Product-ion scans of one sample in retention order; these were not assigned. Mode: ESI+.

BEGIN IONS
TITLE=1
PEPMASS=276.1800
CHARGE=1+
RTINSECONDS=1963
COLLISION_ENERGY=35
84.9410 21
102.9783 4
114.9135 10
133.0234 7
145.0544 33
199.0583 13
217.1018 100
259.2055 3
END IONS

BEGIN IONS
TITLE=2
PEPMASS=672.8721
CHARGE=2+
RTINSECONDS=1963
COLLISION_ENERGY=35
310.2646 16
407.3124 27
470.0270 16
504.3485 10
518.3939 28
519.0422 19
550.4416 50
551.5129 11
552.7167 8
567.0977 100
575.9318 5
588.9655 18
601.3071 37
602.4095 5
615.6713 55
637.5288 16
638.1597 8
647.5028 5
658.8416 5
660.1725 6
770.3664 7
789.6708 6
795.3743 35
796.5429 10
826.4628 9
841.6480 17
842.6810 6
938.5957 35
939.6693 21
951.6519 6
1035.5804 35
1036.7100 20
1132.6597 11
1133.7047 8
1176.8142 17
1177.8689 11
END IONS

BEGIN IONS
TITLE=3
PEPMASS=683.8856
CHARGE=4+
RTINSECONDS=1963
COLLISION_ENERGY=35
479.7059 7
512.0629 21
543.5507 6
544.2162 28
568.7680 6
576.6976 37
592.8061 26
609.1444 46
616.7655 14
641.3978 47
642.1921 7
655.5140 24
673.7062 17
724.8087 23
725.5388 25
757.3460 17
758.0084 7
767.1563 8
767.9435 7
789.7776 28
790.5543 13
794.5433 7
812.4714 7
815.5768 12
816.2468 8
822.2286 25
864.2979 21
873.4282 100
874.0920 76
909.5974 9
912.7733 9
1006.6166 7
1087.0300 10
1851.7833 7
1989.9032 8
1993.2502 12
END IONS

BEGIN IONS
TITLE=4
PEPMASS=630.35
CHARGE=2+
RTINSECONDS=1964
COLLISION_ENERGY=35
254.2265 9
270.2221 8
367.2520 24
368.3719 6
398.8452 8
447.4765 35
464.3821 11
495.8712 72
496.4902 18
505.4169 11
544.6636 39
561.4311 9
564.1878 9
573.0447 100
591.8876 38
599.9896 12
602.5898 12
617.2301 19
618.5383 8
621.6588 58
658.4650 11
699.5687 11
700.7364 8
739.3935 22
740.0692 10
755.4832 8
796.5709 15
806.8035 8
893.5716 42
894.5892 18
990.5422 12
991.7020 9
1006.5786 29
1007.6716 11
1144.6852 11
1145.6289 7
END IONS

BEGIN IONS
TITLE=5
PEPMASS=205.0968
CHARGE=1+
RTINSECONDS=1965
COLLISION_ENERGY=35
188.0187 100
END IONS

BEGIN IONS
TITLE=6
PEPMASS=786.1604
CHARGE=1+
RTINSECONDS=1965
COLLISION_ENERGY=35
348.0488 100
421.2462 6
439.2577 63
695.2884 4
697.3335 7
711.3874 4
712.0952 7
719.3865 6
727.7278 4
728.9099 5
734.5431 7
736.7590 12
738.0270 6
739.2017 25
746.0831 9
748.2211 9
749.5703 3
753.4689 8
764.6839 3
766.6550 8
767.5377 13
768.2496 6
770.7935 4
772.9499 9
774.4103 8
777.1074 9
END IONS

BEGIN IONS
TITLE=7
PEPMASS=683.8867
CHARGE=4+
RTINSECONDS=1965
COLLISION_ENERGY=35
446.4233 3
479.4630 7
495.0059 4
503.9485 4
511.8406 20
543.5972 7
544.2660 23
568.3142 10
576.5711 31
592.4330 22
608.9188 33
616.6415 8
641.1774 36
655.3367 31
673.7397 11
715.5075 6
724.9352 41
757.3430 21
767.2328 8
789.7579 24
794.5664 3
812.7676 5
815.8593 17
822.0810 18
864.2029 18
873.4373 100
891.5529 5
909.3887 6
912.6160 8
1006.6235 6
1086.6211 6
1087.2389 3
1825.0491 6
1827.8386 4
1928.6980 5
1985.6863 10
END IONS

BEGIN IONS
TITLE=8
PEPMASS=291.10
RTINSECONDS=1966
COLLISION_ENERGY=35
144.9950 22
161.9387 100
170.0655 55
229.1667 7
234.0476 5
245.1245 5
273.0943 16
274.0872 7
END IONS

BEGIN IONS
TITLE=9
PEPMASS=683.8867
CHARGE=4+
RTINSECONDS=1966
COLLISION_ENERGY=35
367.3208 7
464.3311 7
494.8652 16
511.8315 16
543.4964 15
544.4337 43
568.4235 12
576.6972 70
592.6208 29
609.0844 68
617.3329 7
641.2376 61
655.3885 44
673.7695 19
724.9214 47
725.6854 27
757.5063 36
767.0991 7
767.8019 6
789.9106 35
790.8827 8
795.8076 8
812.6703 6
815.8799 21
816.6505 9
822.3008 34
864.3865 28
873.4704 100
874.2626 68
891.5391 7
909.5136 14
912.8611 9
1006.6837 9
1086.8453 7
1957.6526 9
1970.6000 41
END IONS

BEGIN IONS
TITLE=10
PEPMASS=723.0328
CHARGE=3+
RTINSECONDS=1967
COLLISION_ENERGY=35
526.3905 4
623.1213 6
659.9973 5
665.8857 23
678.9538 5
684.9199 100
685.7253 3
711.5911 4
821.4909 29
822.1321 18
934.2673 47
998.2932 74
1017.9119 4
1026.8589 30
1949.9635 3
1960.3391 5
1982.3737 8
END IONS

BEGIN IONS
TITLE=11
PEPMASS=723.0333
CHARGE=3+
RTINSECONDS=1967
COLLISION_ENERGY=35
518.5343 4
526.4172 5
622.8325 4
665.8192 29
678.9766 10
684.7809 100
685.6906 4
711.5441 3
757.0433 4
821.5421 48
933.9900 44
934.6975 10
998.0606 60
998.7891 9
1017.5364 3
1026.5354 21
1027.2039 5
1803.7439 4
1948.2323 4
1949.3136 13
1970.4772 10
1977.8381 48
1994.2249 8
END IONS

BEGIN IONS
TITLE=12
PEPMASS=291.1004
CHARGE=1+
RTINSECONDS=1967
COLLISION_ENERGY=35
144.9158 18
161.9269 100
169.9860 49
229.0191 7
234.0476 5
245.0546 6
273.0527 13
274.1592 7
END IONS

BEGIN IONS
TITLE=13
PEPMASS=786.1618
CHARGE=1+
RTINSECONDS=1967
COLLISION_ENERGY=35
348.0971 100
396.0579 3
428.0255 3
439.2192 62
575.4260 5
604.7971 5
688.0396 4
700.4950 3
727.8427 5
728.5536 5
734.6575 5
736.5473 3
748.1223 3
754.1776 9
756.8336 6
761.2293 3
766.9183 6
768.5162 5
770.5941 4
774.9551 3
END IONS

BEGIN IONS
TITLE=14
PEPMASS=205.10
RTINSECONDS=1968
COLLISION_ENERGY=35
188.0021 100
END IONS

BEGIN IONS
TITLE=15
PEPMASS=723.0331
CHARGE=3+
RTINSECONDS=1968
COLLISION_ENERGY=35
526.4125 4
567.1263 3
623.1119 12
628.8809 4
660.1182 5
665.8131 27
679.0468 6
684.9246 100
685.6972 6
711.6011 5
757.2082 4
821.7186 37
934.2276 49
998.2651 71
1017.9925 6
1026.8157 27
1943.7200 6
1958.2828 5
1961.5126 5
1968.6652 5
1974.3666 5
1984.7454 30
END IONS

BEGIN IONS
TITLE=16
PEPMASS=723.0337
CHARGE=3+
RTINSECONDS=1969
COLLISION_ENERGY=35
622.9684 9
628.6334 4
659.9548 7
665.7603 20
678.9345 10
684.7850 100
757.0735 4
821.4877 50
925.2068 4
934.0706 54
989.2827 3
998.1174 92
1017.9282 7
1026.6260 35
1953.3287 6
1972.0657 3
END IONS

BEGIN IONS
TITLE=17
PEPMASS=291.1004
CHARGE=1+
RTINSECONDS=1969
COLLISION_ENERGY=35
121.9873 5
144.9153 27
161.9967 100
170.0464 55
229.1630 14
245.0959 7
273.0753 13
274.1271 6
END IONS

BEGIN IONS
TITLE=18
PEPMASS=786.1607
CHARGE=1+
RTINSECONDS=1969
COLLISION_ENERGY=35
348.0823 100
421.3447 4
439.2173 38
454.0837 4
561.3246 6
615.3152 4
628.6436 4
677.6048 7
685.1548 5
692.5219 5
694.7145 6
716.0230 4
731.6664 7
739.2912 10
748.1146 15
754.3425 4
757.9229 4
761.3253 18
763.0755 8
766.5690 19
767.6446 9
768.5385 16
769.2643 4
771.1573 6
773.6941 4
END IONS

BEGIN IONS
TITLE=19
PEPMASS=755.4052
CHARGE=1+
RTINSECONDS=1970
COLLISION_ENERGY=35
310.2081 16
349.2410 10
407.2737 61
446.4013 13
464.3295 7
525.3967 3
543.3590 4
561.4153 49
640.5937 6
658.4449 100
716.1761 5
737.0831 6
737.6933 8
738.3533 7
741.7613 5
745.2269 7
END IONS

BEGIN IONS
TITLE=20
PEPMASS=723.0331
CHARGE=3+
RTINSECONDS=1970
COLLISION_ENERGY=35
526.3978 4
623.1537 6
628.9141 4
659.9066 6
665.8593 26
678.9912 6
684.8824 100
685.5861 7
711.4622 3
821.6887 59
925.3718 5
934.2481 61
998.3242 83
1017.7946 6
1026.8472 43
1944.3978 5
1950.8871 7
1966.1661 9
1988.6375 19
1993.9666 7
END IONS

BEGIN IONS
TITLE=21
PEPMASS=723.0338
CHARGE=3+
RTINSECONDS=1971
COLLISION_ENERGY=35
509.3085 3
526.3223 6
622.9653 10
628.7252 4
659.8167 4
665.7529 31
678.9013 6
684.7662 100
821.5980 51
934.0845 46
989.5048 3
998.0369 64
998.6634 23
1017.8864 7
1026.6671 47
1027.3838 3
1842.7600 43
1920.1903 14
1928.7483 4
1946.5809 14
1953.8295 61
1982.9305 26
END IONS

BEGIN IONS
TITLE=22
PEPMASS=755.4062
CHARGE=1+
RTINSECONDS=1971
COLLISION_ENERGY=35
310.2206 14
349.3160 8
407.3735 65
446.3242 14
464.2165 6
561.3082 47
640.3796 6
658.4269 100
704.8340 3
737.4061 16
743.2266 4
744.6707 3
746.1782 3
END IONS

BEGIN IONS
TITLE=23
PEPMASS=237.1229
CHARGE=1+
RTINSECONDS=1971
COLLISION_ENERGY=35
165.9849 100
191.0657 17
218.9616 12
END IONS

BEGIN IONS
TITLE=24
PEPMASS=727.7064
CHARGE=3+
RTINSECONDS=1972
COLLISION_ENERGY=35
627.8870 6
633.3454 4
664.4952 6
670.5693 23
689.5927 100
698.0455 3
828.6821 48
932.1279 4
941.2961 36
998.5560 3
1005.3194 72
1025.0172 4
1033.7825 26
1812.4493 4
1955.3575 4
1956.8069 27
1994.6229 13
1997.3837 45
END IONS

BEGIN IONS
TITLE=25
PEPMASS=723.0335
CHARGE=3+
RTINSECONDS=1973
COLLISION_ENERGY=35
301.0513 3
526.3618 4
623.2136 9
660.2000 9
666.0317 33
678.9443 6
685.0397 100
821.7538 33
822.6691 5
934.2769 55
935.1735 6
989.7897 4
998.3900 80
999.1483 16
1017.9166 3
1026.9071 28
1027.6948 5
1915.5007 5
1924.4612 9
1927.3065 4
1954.2229 9
1957.9647 4
1975.7258 4
1977.7794 26
END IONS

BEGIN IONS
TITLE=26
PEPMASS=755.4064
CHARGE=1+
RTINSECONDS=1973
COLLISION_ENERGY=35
310.1613 18
349.3207 9
407.1793 62
446.4288 15
543.2867 10
561.3322 47
640.6440 7
642.1465 4
658.5123 100
693.3796 5
701.9498 8
723.0358 5
737.4327 10
738.4421 11
END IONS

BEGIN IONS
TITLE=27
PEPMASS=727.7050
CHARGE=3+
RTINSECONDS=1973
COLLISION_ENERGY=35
301.1388 3
526.5428 4
628.0838 9
663.6132 3
664.4336 6
666.3690 3
670.5175 24
683.8061 5
689.6398 100
690.3909 4
692.3189 4
695.6352 4
828.7469 62
931.9113 5
941.3367 51
1005.3306 96
1024.8885 6
1033.8416 24
1952.7366 6
1969.1227 12
END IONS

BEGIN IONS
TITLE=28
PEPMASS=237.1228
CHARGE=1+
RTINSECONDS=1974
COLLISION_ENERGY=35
165.9699 100
191.0834 19
219.0121 13
END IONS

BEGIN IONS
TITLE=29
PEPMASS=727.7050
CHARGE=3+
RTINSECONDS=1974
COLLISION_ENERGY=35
509.3657 3
518.6400 3
526.3146 4
567.1000 4
627.4335 4
664.6521 7
670.7363 39
683.2189 5
684.1329 6
689.5429 100
690.1656 37
691.2828 3
699.8757 4
714.8207 5
716.1205 6
764.3315 6
828.7345 43
829.5932 7
932.6992 4
941.3275 56
942.1417 15
1005.2283 78
1006.1899 16
1033.8386 33
1034.6743 13
1917.7795 58
1948.1774 45
1959.2469 3
1979.4816 5
1982.6848 5
END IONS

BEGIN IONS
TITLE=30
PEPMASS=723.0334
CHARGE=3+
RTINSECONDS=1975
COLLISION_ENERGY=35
623.2928 8
660.0956 8
666.0102 29
678.9760 4
685.0015 100
686.6686 3
699.6899 3
821.4722 22
822.1829 17
934.2729 50
935.0603 7
998.0147 33
998.7226 56
1018.3062 4
1026.8674 26
1027.6421 5
1923.0011 8
END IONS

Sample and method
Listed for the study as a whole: food metagenome, blank sample
MS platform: LTQ-FT (Thermo Fisher Scientific)
Run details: organism: food metagenome; food: Pork sausage Vienna
Project: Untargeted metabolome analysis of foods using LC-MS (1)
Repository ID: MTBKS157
